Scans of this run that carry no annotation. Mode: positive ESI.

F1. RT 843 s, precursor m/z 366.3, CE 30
#            mass/charge  abundance
======================================
1            65.5         0.16
2            71.2         0.20
3            74.2         0.16
4            114.7        0.15
5            221.7        1.00
6            242.4        0.15
7            276.8        0.15
8            297.0        0.16
9            301.5        0.27
10           343.8        0.20

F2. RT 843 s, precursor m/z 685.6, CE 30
#            mass/charge  abundance
======================================
1            60.5         0.54
2            65.4         0.59
3            65.5         0.56
4            65.5         0.62
5            71.1         0.69
6            74.0         0.55
7            74.1         0.62
8            225.7        1.00
9            474.2        0.55
10           517.4        0.59

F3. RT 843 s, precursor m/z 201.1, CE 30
#            mass/charge  abundance
======================================
1            50.8         0.94
2            62.9         0.99
3            65.5         0.92
4            67.2         0.96
5            68.3         0.85
6            71.1         0.99
7            98.6         0.93
8            109.4        0.93
9            116.1        0.85
10           152.1        1.00

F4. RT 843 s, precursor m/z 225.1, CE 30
#            mass/charge  abundance
======================================
1            51.0         0.73
2            54.9         0.81
3            58.0         0.76
4            58.3         0.73
5            65.3         0.72
6            80.7         0.91
7            97.2         0.73
8            107.3        0.76
9            115.7        0.83
10           121.7        1.00

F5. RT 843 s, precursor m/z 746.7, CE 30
#            mass/charge  abundance
======================================
1            61.1         0.64
2            73.8         0.53
3            94.0         0.50
4            102.1        0.53
5            122.0        0.52
6            301.5        1.00
7            301.5        0.66
8            313.1        0.54
9            612.9        0.62
10           634.5        0.50

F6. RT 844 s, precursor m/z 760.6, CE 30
#            mass/charge  abundance
======================================
1            65.8         0.58
2            68.4         0.62
3            68.4         0.57
4            135.7        0.55
5            184.1        0.80
6            223.9        0.91
7            223.9        1.00
8            396.0        0.69
9            459.8        0.61
10           540.7        0.57

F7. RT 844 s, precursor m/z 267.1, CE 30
#            mass/charge  abundance
======================================
1            65.6         0.51
2            68.3         0.53
3            68.3         0.57
4            71.3         0.49
5            74.3         0.46
6            80.5         0.45
7            138.2        0.51
8            180.6        0.48
9            224.9        1.00
10           234.6        0.45

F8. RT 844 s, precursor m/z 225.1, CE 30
#            mass/charge  abundance
======================================
1            50.9         0.69
2            63.0         0.68
3            63.0         0.87
4            65.6         1.00
5            65.6         0.69
6            68.3         0.68
7            144.6        0.71
8            149.4        0.70
9            174.6        0.71
10           201.4        0.77

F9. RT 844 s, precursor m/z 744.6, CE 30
#            mass/charge  abundance
======================================
1            54.6         0.53
2            58.8         0.54
3            58.8         0.43
4            61.1         0.51
5            61.1         0.48
6            63.5         0.46
7            66.1         0.48
8            78.2         0.59
9            301.5        1.00
10           301.5        0.78

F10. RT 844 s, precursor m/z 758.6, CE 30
#            mass/charge  abundance
======================================
1            65.6         0.32
2            77.3         0.30
3            80.1         0.31
4            111.4        0.29
5            111.5        0.31
6            114.3        0.30
7            122.7        0.31
8            123.6        0.35
9            301.5        1.00
10           484.1        0.36

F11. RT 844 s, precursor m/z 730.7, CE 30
#            mass/charge  abundance
======================================
1            55.5         0.47
2            61.0         0.47
3            77.2         0.52
4            91.7         0.52
5            92.7         0.49
6            116.6        0.54
7            149.3        0.49
8            278.4        0.51
9            301.5        1.00
10           381.7        0.48

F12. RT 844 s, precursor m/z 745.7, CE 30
#            mass/charge  abundance
======================================
1            63.4         0.48
2            63.4         0.42
3            79.9         0.38
4            81.5         0.40
5            90.1         0.46
6            96.9         0.49
7            131.3        0.43
8            198.2        0.42
9            245.8        0.45
10           301.5        1.00

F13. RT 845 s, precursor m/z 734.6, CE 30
#            mass/charge  abundance
======================================
1            55.1         0.26
2            90.4         0.28
3            92.8         0.27
4            96.9         0.33
5            118.2        0.33
6            161.9        0.26
7            229.9        0.28
8            301.5        1.00
9            478.7        0.27
10           580.0        0.30

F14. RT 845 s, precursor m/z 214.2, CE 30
#            mass/charge  abundance
======================================
1            63.0         0.80
2            68.2         0.80
3            68.3         0.90
4            74.2         0.92
5            77.5         0.98
6            78.2         0.81
7            100.9        0.75
8            115.9        0.77
9            157.2        1.00
10           173.6        0.84

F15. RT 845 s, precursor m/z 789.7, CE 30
#            mass/charge  abundance
======================================
1            56.6         0.50
2            61.1         0.47
3            63.4         0.50
4            66.0         0.50
5            85.1         0.42
6            98.9         0.46
7            301.5        0.51
8            301.5        1.00
9            329.0        0.42
10           540.7        0.42

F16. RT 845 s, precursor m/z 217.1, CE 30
#            mass/charge  abundance
======================================
1            61.6         0.85
2            62.9         0.91
3            65.5         0.93
4            68.2         0.92
5            68.2         0.84
6            84.5         0.92
7            87.5         0.84
8            97.4         0.87
9            174.6        1.00
10           207.1        0.85

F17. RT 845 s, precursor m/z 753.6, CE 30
#            mass/charge  abundance
======================================
1            68.0         0.43
2            68.2         0.47
3            161.4        0.41
4            225.4        1.00
5            225.4        0.47
6            231.7        0.43
7            272.5        0.40
8            289.1        0.43
9            295.7        0.43
10           553.4        0.47

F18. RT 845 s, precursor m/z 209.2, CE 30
#            mass/charge  abundance
======================================
1            60.2         1.00
2            62.8         0.88
3            65.5         0.75
4            82.1         0.77
5            91.7         0.78
6            92.6         0.78
7            108.2        0.76
8            110.3        0.78
9            123.0        0.76
10           163.8        0.78

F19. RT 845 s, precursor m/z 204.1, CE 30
#            mass/charge  abundance
======================================
1            51.3         0.79
2            63.2         0.78
3            71.1         0.74
4            74.2         0.76
5            78.7         0.86
6            81.0         0.75
7            88.5         0.78
8            91.3         0.74
9            138.4        1.00
10           156.4        0.81

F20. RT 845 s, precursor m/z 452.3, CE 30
#            mass/charge  abundance
======================================
1            63.4         0.19
2            66.1         0.22
3            101.8        0.20
4            217.5        0.19
5            221.6        1.00
6            266.7        0.20
7            301.5        0.30
8            324.9        0.22
9            330.6        0.19
10           407.3        0.21

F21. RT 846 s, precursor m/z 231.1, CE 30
#            mass/charge  abundance
======================================
1            50.1         0.22
2            64.9         0.24
3            67.6         0.23
4            67.6         0.29
5            77.7         0.24
6            104.3        0.24
7            145.4        0.22
8            182.1        0.25
9            195.3        0.22
10           223.0        1.00

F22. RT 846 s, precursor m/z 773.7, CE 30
#            mass/charge  abundance
======================================
1            65.6         0.30
2            65.7         0.28
3            90.5         0.29
4            258.2        0.28
5            301.5        1.00
6            462.7        0.29
7            473.3        0.30
8            549.1        0.31
9            699.9        0.28
10           729.5        0.45

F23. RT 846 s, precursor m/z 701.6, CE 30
#            mass/charge  abundance
======================================
1            62.8         0.35
2            65.4         0.38
3            65.4         0.33
4            71.0         0.35
5            102.1        0.37
6            233.3        0.38
7            276.1        0.33
8            301.5        1.00
9            495.4        0.37
10           649.6        0.36

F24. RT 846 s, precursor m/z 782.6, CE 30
#            mass/charge  abundance
======================================
1            65.4         0.41
2            68.2         0.35
3            78.8         0.36
4            92.8         0.36
5            130.3        0.39
6            225.6        1.00
7            442.2        0.43
8            452.1        0.36
9            609.2        0.40
10           749.0        0.39

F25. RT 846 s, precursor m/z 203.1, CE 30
#            mass/charge  abundance
======================================
1            62.8         0.84
2            62.9         0.80
3            65.4         0.86
4            68.1         1.00
5            80.4         0.84
6            80.8         0.84
7            92.3         0.82
8            135.0        0.82
9            186.5        0.82
10           188.6        0.98

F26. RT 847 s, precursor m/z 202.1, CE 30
#            mass/charge  abundance
======================================
1            51.4         0.76
2            53.2         0.87
3            60.8         0.86
4            71.1         0.81
5            71.3         0.84
6            105.7        0.87
7            148.3        1.00
8            158.7        0.91
9            192.6        0.90
10           195.2        0.77

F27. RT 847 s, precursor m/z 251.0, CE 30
#            mass/charge  abundance
======================================
1            63.5         0.33
2            63.5         0.38
3            66.0         0.34
4            68.8         0.39
5            68.8         0.40
6            71.7         0.36
7            93.6         0.39
8            141.2        0.33
9            175.2        0.36
10           224.3        1.00

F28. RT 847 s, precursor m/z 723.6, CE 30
#            mass/charge  abundance
======================================
1            60.0         0.53
2            65.6         0.69
3            65.6         0.55
4            68.2         0.56
5            102.1        0.58
6            128.4        0.53
7            223.8        0.71
8            223.9        1.00
9            391.8        0.61
10           410.1        0.51

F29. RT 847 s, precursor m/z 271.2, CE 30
#            mass/charge  abundance
======================================
1            51.1         0.42
2            53.9         0.45
3            65.5         0.38
4            68.8         0.44
5            73.6         0.39
6            77.4         0.43
7            102.3        0.38
8            211.2        0.45
9            222.9        1.00
10           262.7        0.39

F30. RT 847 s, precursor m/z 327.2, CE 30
#            mass/charge  abundance
======================================
1            56.0         0.30
2            65.5         0.30
3            126.6        0.30
4            154.9        0.31
5            195.5        0.33
6            221.9        1.00
7            221.9        0.74
8            245.4        0.35
9            301.5        0.44
10           303.6        0.34

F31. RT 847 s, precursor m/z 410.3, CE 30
#            mass/charge  abundance
======================================
1            60.4         0.57
2            62.8         0.62
3            62.9         0.67
4            65.4         0.62
5            65.4         0.64
6            65.4         0.74
7            74.0         0.61
8            94.7         0.54
9            101.6        0.59
10           301.5        1.00

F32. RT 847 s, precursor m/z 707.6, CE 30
#            mass/charge  abundance
======================================
1            63.0         0.53
2            65.5         0.60
3            88.0         0.51
4            92.9         0.50
5            131.1        0.50
6            210.6        0.54
7            224.6        1.00
8            224.6        0.75
9            250.1        0.50
10           339.6        0.49

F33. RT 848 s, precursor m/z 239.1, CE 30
#            mass/charge  abundance
======================================
1            52.5         0.27
2            62.8         0.29
3            71.4         0.26
4            84.6         0.30
5            88.0         0.26
6            100.7        0.25
7            129.7        0.27
8            143.0        0.27
9            162.3        0.28
10           223.2        1.00

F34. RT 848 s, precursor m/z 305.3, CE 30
#            mass/charge  abundance
======================================
1            61.6         0.65
2            65.3         0.67
3            65.4         0.59
4            77.3         0.64
5            182.6        0.65
6            224.9        0.68
7            224.9        1.00
8            263.1        0.62
9            272.5        0.64
10           301.5        0.78

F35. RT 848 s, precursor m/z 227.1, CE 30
#            mass/charge  abundance
======================================
1            53.5         0.29
2            62.9         0.32
3            65.4         0.30
4            68.1         0.33
5            77.2         0.30
6            77.3         0.36
7            134.0        0.33
8            146.4        0.28
9            222.6        1.00
10           222.6        0.48

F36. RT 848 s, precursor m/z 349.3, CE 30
#            mass/charge  abundance
======================================
1            59.8         0.43
2            68.6         0.41
3            68.7         0.43
4            77.9         0.43
5            93.6         0.41
6            129.2        0.41
7            222.6        1.00
8            222.6        0.74
9            265.0        0.43
10           322.2        0.45

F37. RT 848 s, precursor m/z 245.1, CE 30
#            mass/charge  abundance
======================================
1            50.0         0.35
2            54.2         0.31
3            120.1        0.36
4            134.8        0.32
5            151.2        0.32
6            158.3        0.40
7            170.3        0.32
8            184.0        0.32
9            201.3        0.31
10           224.2        1.00

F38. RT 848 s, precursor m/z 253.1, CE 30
#            mass/charge  abundance
======================================
1            51.1         0.42
2            62.9         0.42
3            65.3         0.50
4            70.8         0.44
5            71.0         0.41
6            74.0         0.49
7            84.5         0.44
8            87.8         0.40
9            125.9        0.39
10           225.3        1.00

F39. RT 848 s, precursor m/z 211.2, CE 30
#            mass/charge  abundance
======================================
1            62.8         0.69
2            65.3         0.65
3            65.4         0.84
4            68.1         1.00
5            71.0         0.65
6            79.6         0.58
7            88.4         0.57
8            102.2        0.64
9            152.4        0.64
10           156.3        0.67

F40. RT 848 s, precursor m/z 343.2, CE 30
#            mass/charge  abundance
======================================
1            59.7         0.28
2            64.7         0.30
3            68.7         0.27
4            68.7         0.26
5            91.1         0.30
6            93.0         0.28
7            115.1        0.26
8            222.7        0.49
9            222.7        1.00
10           310.2        0.27

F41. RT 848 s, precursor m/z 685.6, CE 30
#            mass/charge  abundance
======================================
1            65.6         0.18
2            68.3         0.18
3            92.3         0.18
4            191.8        0.17
5            221.4        1.00
6            301.5        0.35
7            567.3        0.18
8            621.6        0.17
9            679.5        0.19
10           685.6        0.17

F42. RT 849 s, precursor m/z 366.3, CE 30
#            mass/charge  abundance
======================================
1            65.5         0.25
2            68.2         0.22
3            68.2         0.22
4            71.0         0.20
5            77.2         0.20
6            154.6        0.20
7            155.4        0.19
8            221.7        1.00
9            258.9        0.19
10           301.5        0.38

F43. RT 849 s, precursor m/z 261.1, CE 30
#            mass/charge  abundance
======================================
1            58.2         0.40
2            63.4         0.42
3            63.5         0.42
4            67.5         0.39
5            71.6         0.41
6            74.7         0.37
7            84.4         0.35
8            85.2         0.36
9            167.0        0.38
10           224.0        1.00

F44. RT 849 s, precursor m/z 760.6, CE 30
#            mass/charge  abundance
======================================
1            63.1         0.32
2            63.2         0.40
3            65.7         0.51
4            81.9         0.37
5            98.4         0.38
6            188.0        0.32
7            189.7        0.36
8            231.3        0.32
9            276.7        0.32
10           301.5        1.00

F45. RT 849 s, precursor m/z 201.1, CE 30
#            mass/charge  abundance
======================================
1            61.5         0.80
2            63.1         1.00
3            65.6         0.79
4            65.6         0.88
5            68.3         0.82
6            83.2         0.79
7            101.3        0.81
8            117.1        0.78
9            167.9        0.78
10           185.0        0.78

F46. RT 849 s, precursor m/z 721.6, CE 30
#            mass/charge  abundance
======================================
1            63.1         0.14
2            65.7         0.15
3            68.4         0.13
4            77.7         0.13
5            220.7        1.00
6            241.4        0.12
7            301.5        0.32
8            384.0        0.13
9            555.1        0.13
10           555.8        0.13

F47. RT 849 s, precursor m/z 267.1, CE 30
#            mass/charge  abundance
======================================
1            65.4         0.46
2            68.0         0.55
3            68.2         0.61
4            71.0         0.62
5            143.9        0.57
6            145.5        0.46
7            206.4        0.55
8            224.9        0.66
9            224.9        1.00
10           262.5        0.52

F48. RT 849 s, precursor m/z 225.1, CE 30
#            mass/charge  abundance
======================================
1            59.5         0.74
2            62.8         0.80
3            68.0         1.00
4            70.9         0.84
5            85.5         0.78
6            87.8         0.81
7            95.9         0.78
8            103.1        0.88
9            110.2        0.87
10           158.8        0.84

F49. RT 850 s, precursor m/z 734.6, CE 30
#            mass/charge  abundance
======================================
1            57.4         0.31
2            65.6         0.34
3            71.1         0.32
4            166.2        0.31
5            167.1        0.34
6            196.5        0.38
7            222.6        1.00
8            457.0        0.33
9            519.6        0.32
10           533.0        0.35

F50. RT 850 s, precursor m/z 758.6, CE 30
#            mass/charge  abundance
======================================
1            65.4         0.32
2            68.1         0.35
3            84.5         0.34
4            141.3        0.33
5            296.0        0.35
6            301.5        0.33
7            301.5        1.00
8            334.4        0.32
9            361.3        0.31
10           517.0        0.32

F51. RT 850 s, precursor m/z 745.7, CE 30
#            mass/charge  abundance
======================================
1            65.1         0.43
2            65.4         0.36
3            65.5         0.35
4            68.1         0.40
5            92.7         0.36
6            160.3        0.37
7            301.5        1.00
8            346.9        0.37
9            448.4        0.35
10           509.3        0.36

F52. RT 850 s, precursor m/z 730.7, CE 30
#            mass/charge  abundance
======================================
1            58.7         0.32
2            63.4         0.32
3            71.0         0.32
4            93.5         0.33
5            200.0        0.33
6            301.5        0.37
7            301.5        1.00
8            422.4        0.36
9            513.1        0.40
10           610.4        0.36

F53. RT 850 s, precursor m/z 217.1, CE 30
#            mass/charge  abundance
======================================
1            58.8         0.91
2            63.0         0.82
3            63.0         0.78
4            65.5         0.99
5            66.8         0.94
6            68.2         1.00
7            77.2         0.83
8            77.2         0.78
9            85.7         0.88
10           199.4        0.96

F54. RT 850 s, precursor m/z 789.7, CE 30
#            mass/charge  abundance
======================================
1            63.0         0.14
2            70.5         0.14
3            138.6        0.16
4            221.1        1.00
5            301.5        0.19
6            301.5        0.16
7            313.6        0.14
8            385.9        0.15
9            593.0        0.14
10           625.0        0.14

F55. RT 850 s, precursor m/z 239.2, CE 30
#            mass/charge  abundance
======================================
1            68.1         0.58
2            68.1         0.75
3            68.1         0.68
4            68.2         0.81
5            70.9         0.65
6            73.8         0.63
7            91.1         0.64
8            131.2        0.62
9            225.2        1.00
10           225.3        0.90

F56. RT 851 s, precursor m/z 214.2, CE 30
#            mass/charge  abundance
======================================
1            56.5         0.79
2            59.8         0.88
3            62.2         0.78
4            62.3         0.83
5            65.9         0.84
6            66.0         0.94
7            66.0         0.80
8            89.1         0.79
9            118.2        1.00
10           205.6        0.97

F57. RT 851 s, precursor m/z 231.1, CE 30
#            mass/charge  abundance
======================================
1            65.3         0.78
2            65.5         0.84
3            66.9         0.76
4            68.1         0.85
5            68.2         0.88
6            68.2         1.00
7            122.1        0.76
8            141.5        0.77
9            148.2        0.76
10           163.1        0.78

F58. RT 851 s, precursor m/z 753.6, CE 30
#            mass/charge  abundance
======================================
1            65.3         0.41
2            65.4         0.32
3            68.0         0.32
4            93.2         0.31
5            116.4        0.33
6            225.4        1.00
7            296.3        0.32
8            483.4        0.36
9            578.8        0.36
10           595.6        0.39

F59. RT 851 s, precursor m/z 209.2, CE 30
#            mass/charge  abundance
======================================
1            65.4         0.90
2            68.0         0.89
3            68.0         0.89
4            77.2         0.87
5            84.4         0.94
6            99.2         1.00
7            102.4        0.97
8            109.7        0.93
9            125.1        0.99
10           165.7        0.88

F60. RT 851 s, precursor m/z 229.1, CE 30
#            mass/charge  abundance
======================================
1            57.5         0.37
2            60.4         0.38
3            62.8         0.40
4            68.1         0.50
5            68.1         0.48
6            71.0         0.38
7            97.7         0.37
8            108.6        0.37
9            143.6        0.39
10           224.2        1.00

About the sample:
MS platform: Thermo Q Exactive HF-X Orbitrap
Run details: run type: pooled QC; method: reversed phase C30, polarity switching; sec fraction: QC Pool; material: Blood (plasma); sample source: Plasma VLDL Fraction; chromatography: Reversed phase; Thermo Accucore C30 (150 x 2.1 mm, 2.6 µm)
Title: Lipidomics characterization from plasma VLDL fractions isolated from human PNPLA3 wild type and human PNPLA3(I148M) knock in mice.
